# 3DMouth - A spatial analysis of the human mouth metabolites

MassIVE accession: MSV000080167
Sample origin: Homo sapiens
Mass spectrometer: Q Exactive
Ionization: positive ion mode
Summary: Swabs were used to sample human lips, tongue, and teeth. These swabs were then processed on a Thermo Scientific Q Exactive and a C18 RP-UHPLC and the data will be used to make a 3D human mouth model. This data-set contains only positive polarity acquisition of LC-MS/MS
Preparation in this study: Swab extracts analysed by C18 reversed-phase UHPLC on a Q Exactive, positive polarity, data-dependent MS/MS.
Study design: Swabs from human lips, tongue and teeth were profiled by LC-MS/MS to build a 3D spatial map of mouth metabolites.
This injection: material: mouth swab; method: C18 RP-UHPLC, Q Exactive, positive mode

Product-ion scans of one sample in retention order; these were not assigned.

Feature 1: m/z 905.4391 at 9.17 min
# Ion m/z	intensity
87.045	1
89.060	3
91.058	1
95.016	1
103.076	26
104.079	2
133.086	2
147.047	2
147.101	6
148.105	1
167.055	1
225.043	1
905.439	100

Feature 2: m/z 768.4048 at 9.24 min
# Ion m/z	intensity
89.060	5
95.016	3
103.076	100
104.079	5
115.076	3
147.047	8
147.101	25
149.045	4
159.101	3
167.055	12
191.073	4
207.086	3
225.043	5
237.079	6
299.061	12
300.062	4
311.097	4
768.402	4

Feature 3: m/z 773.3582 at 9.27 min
# Ion m/z	intensity
87.045	1
89.060	2
91.058	1
95.016	2
103.076	23
104.079	2
133.086	1
145.068	1
147.047	3
147.101	5
167.055	1
191.073	1
225.042	1
299.062	1
773.360	100

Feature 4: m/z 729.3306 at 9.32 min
# Ion m/z	intensity
87.045	1
89.060	2
91.058	1
95.016	2
103.076	19
104.079	1
133.086	1
145.068	1
147.047	2
147.101	4
225.042	1
285.010	1
299.061	1
729.333	100

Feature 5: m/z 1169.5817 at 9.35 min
# Ion m/z	intensity
89.060	4
103.076	48
104.079	3
133.086	3
147.048	3
147.101	12
1169.577	100

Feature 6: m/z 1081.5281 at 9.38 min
# Ion m/z	intensity
89.060	3
95.016	2
103.076	31
104.079	2
133.088	2
147.048	2
147.102	6
225.046	1
447.357	1
1081.525	100

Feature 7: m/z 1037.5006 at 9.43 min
# Ion m/z	intensity
89.060	3
95.016	2
103.076	36
104.079	3
133.086	2
147.047	2
147.101	7
1037.499	100

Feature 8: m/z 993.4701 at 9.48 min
# Ion m/z	intensity
87.044	2
89.060	5
95.016	3
103.076	52
104.079	3
133.086	2
147.047	3
147.101	11
225.041	3
299.064	2
993.472	100

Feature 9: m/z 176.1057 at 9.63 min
# Ion m/z	intensity
82.053	36
83.061	4
93.045	8
94.053	16
95.061	22
108.056	3
108.068	10
109.077	3
110.072	6
120.056	7
122.071	5
134.071	54
135.079	100
136.074	8
136.086	12
137.082	7
137.094	3
148.087	3
149.082	5
153.089	6
161.082	9
176.106	65

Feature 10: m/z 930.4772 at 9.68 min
# Ion m/z	intensity
87.045	3
89.060	7
91.058	5
95.016	4
103.076	100
104.079	5
115.075	4
117.091	3
133.086	4
147.047	10
147.101	26
159.101	4
167.055	7
191.073	4
225.043	4
237.079	4
239.095	16
299.061	10
930.474	4

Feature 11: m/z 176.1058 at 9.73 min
# Ion m/z	intensity
82.053	36
83.061	4
93.045	7
94.053	15
95.061	21
108.068	9
110.072	4
120.056	7
122.071	3
134.071	50
135.079	100
136.074	6
136.085	11
137.082	5
149.082	4
153.090	7
161.082	9
176.106	69

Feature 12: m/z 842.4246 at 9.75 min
# Ion m/z	intensity
87.045	3
89.060	4
91.058	4
95.016	3
103.076	100
104.079	4
115.076	3
147.047	8
147.102	26
159.101	3
167.055	6
191.074	4
225.043	4
237.079	5
239.095	13
299.061	10
311.097	4
842.422	3

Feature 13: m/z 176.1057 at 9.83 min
# Ion m/z	intensity
82.053	37
83.061	4
93.045	7
94.053	16
95.061	21
108.068	9
109.077	3
110.072	5
120.056	6
122.071	4
134.071	50
135.079	100
136.074	7
136.086	11
137.082	6
149.082	4
153.090	6
161.082	9
176.106	66

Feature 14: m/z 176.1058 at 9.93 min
# Ion m/z	intensity
82.053	35
83.061	4
93.045	7
94.053	14
95.061	19
108.068	9
110.072	4
120.056	6
134.071	48
135.079	100
136.074	5
136.085	9
137.082	4
149.082	3
153.089	7
161.082	9
176.106	66

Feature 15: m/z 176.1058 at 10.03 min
# Ion m/z	intensity
82.053	35
83.061	4
93.045	6
94.053	14
95.061	21
108.068	9
110.072	4
120.056	7
134.071	47
135.079	100
136.074	5
136.085	8
137.082	4
153.089	7
161.082	9
176.106	68

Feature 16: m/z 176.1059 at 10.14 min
# Ion m/z	intensity
82.053	35
83.061	4
93.045	6
94.053	13
95.061	19
108.068	9
110.072	4
120.056	6
122.071	3
134.071	46
135.079	100
136.074	5
136.085	9
137.082	4
149.082	3
153.089	7
161.082	8
176.106	69

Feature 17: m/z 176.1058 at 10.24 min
# Ion m/z	intensity
82.053	37
83.061	4
93.045	8
94.053	17
95.061	22
96.069	3
108.068	11
110.071	4
120.056	7
122.071	4
134.071	53
135.079	100
136.074	6
136.085	9
137.082	5
148.087	3
149.082	4
153.089	6
161.082	9
176.106	63

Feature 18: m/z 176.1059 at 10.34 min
# Ion m/z	intensity
82.053	34
83.061	4
93.045	7
94.053	15
95.061	20
108.068	9
109.077	3
110.071	4
120.056	7
122.071	3
134.071	50
135.079	100
136.074	6
136.085	10
137.082	5
149.082	4
153.089	6
161.082	9
176.106	62

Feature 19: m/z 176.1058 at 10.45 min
# Ion m/z	intensity
82.053	33
83.061	3
93.045	6
94.053	14
95.061	18
108.068	9
110.071	3
120.056	6
134.071	47
135.079	100
136.074	5
136.085	9
137.082	4
149.082	3
153.089	6
161.082	8
176.106	65

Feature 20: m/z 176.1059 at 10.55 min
# Ion m/z	intensity
82.053	36
83.061	3
93.045	7
94.053	15
95.061	20
108.068	9
110.072	4
120.056	6
134.071	49
135.079	100
136.074	5
136.085	9
137.082	4
149.082	4
153.089	7
161.082	9
176.106	70

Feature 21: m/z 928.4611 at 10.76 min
# Ion m/z	intensity
87.045	5
89.060	9
95.017	5
103.076	100
104.080	5
133.088	5
147.102	17
495.286	5
928.452	21

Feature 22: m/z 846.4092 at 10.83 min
# Ion m/z	intensity
90.977	81
103.076	97
130.155	8
147.102	11
158.953	14
158.966	62
184.891	9
226.951	100
242.928	9
347.430	9
371.170	9
371.822	20
438.202	11
802.734	15
813.405	28
813.649	21
813.908	13
820.016	35
820.211	29
820.400	11
820.817	31
836.597	14

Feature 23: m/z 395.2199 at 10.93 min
# Ion m/z	intensity
116.973	38
158.997	30
173.013	38
174.990	68
177.008	49
185.012	13
187.028	13
189.005	61
191.022	14
203.024	23
261.896	13
313.173	27
330.824	37
331.178	100
332.184	14
332.820	34
333.178	35
348.835	23
349.188	81
350.788	12
362.812	14
367.206	36

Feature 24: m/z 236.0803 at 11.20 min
# Ion m/z	intensity
84.960	15
111.045	5
113.965	9
115.965	5
131.976	6
155.070	31
163.028	16
169.933	20
181.040	6
183.912	15
201.922	19
203.938	20
213.922	100
214.086	11
214.925	8
219.933	10
226.896	5
229.078	6
231.933	19
236.080	48

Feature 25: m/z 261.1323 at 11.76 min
# Ion m/z	intensity
83.050	9
84.960	45
102.971	7
111.045	21
127.077	6
137.918	6
149.025	7
155.070	100
156.074	7
173.083	37
217.108	10
219.980	7
224.903	9
237.908	53
252.895	7
255.922	9
256.856	11
256.885	12
256.943	6
261.134	56
